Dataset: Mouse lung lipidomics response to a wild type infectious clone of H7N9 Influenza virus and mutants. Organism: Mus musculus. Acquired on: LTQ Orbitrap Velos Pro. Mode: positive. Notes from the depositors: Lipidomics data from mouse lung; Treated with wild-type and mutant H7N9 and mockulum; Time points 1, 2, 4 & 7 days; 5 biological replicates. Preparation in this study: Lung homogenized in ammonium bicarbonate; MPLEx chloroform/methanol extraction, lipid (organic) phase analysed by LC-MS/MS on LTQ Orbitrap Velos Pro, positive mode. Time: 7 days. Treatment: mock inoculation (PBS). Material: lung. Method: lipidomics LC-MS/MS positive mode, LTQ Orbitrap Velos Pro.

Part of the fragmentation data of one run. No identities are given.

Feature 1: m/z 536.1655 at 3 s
147.066/4
149.045/55
167.055/13
221.084/12
223.063/12
225.043/4
239.095/6
281.051/79
299.062/100
326.965/5
341.018/9
344.976/22
359.029/15
415.037/45

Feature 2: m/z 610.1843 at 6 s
149.045/16
167.055/3
221.084/28
239.095/13
266.999/4
281.051/15
285.010/32
299.062/19
344.977/5
355.070/100
400.984/12
415.037/11
418.996/7

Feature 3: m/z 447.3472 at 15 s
85.083/14
99.076/17
141.111/74
149.039/6
288.259/10
289.106/88
307.155/47
343.225/9
363.077/4
364.958/4
384.278/7
386.901/5
402.222/6
429.241/13
430.413/16
431.134/100

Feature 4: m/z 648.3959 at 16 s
232.073/16
315.228/16
339.887/22
415.334/62
417.250/17
457.434/19
460.378/17
463.375/24
476.298/17
531.347/17
566.687/20
567.511/64
585.511/24
588.080/17
599.488/21
603.579/100
604.545/30
616.443/17
622.798/16
626.508/23
630.193/34
631.102/42

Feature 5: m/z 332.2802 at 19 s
126.999/10
173.207/5
175.058/7
188.978/5
194.921/9
198.947/6
221.170/6
250.202/18
251.232/9
254.036/8
254.999/9
255.961/9
269.164/12
272.057/11
272.979/5
287.080/36
289.059/8
290.296/100
290.929/65
291.885/91
314.196/41
315.145/40

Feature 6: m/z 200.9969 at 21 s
100.957/10
115.981/8
118.968/19
125.973/4
133.991/9
136.954/6
139.988/3
142.004/16
157.027/27
159.007/12
159.970/100
160.014/9
170.010/3
173.994/4
175.038/3
177.981/34
185.033/3

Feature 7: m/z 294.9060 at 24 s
228.895/3
234.884/7
235.892/97
252.895/47
253.903/23
270.906/65
288.917/8
294.906/100

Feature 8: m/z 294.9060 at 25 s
127.085/4
149.171/6
163.996/4
175.208/6
193.143/5
206.926/17
235.021/69
237.123/8
239.134/4
245.308/6
249.146/24
250.262/9
251.157/6
252.007/7
253.033/8
253.921/47
259.161/11
263.206/11
267.111/4
277.080/100
277.977/19
294.904/4

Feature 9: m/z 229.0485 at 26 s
103.118/18
117.076/8
119.004/6
120.897/11
126.123/7
140.042/5
141.112/21
151.147/17
156.958/96
159.070/11
163.209/14
171.168/8
172.968/21
183.075/53
184.187/13
185.071/18
187.970/100
193.222/30
194.129/19
196.970/21
201.178/17
212.169/59

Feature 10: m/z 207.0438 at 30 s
107.101/4
113.092/10
133.117/16
137.109/11
147.109/25
151.102/30
161.203/6
163.160/5
165.980/100
171.109/6
189.130/84
190.157/6

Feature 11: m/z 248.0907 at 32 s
134.146/3
188.113/12
202.133/4
203.930/12
204.984/100
205.911/5
207.050/4
230.196/12

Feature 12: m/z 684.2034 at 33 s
149.045/31
167.055/5
221.084/31
223.063/6
225.043/33
239.095/16
281.052/13
285.009/22
299.062/17
341.018/60
355.070/54
359.029/100
400.984/12
418.997/5
429.089/31
475.003/4
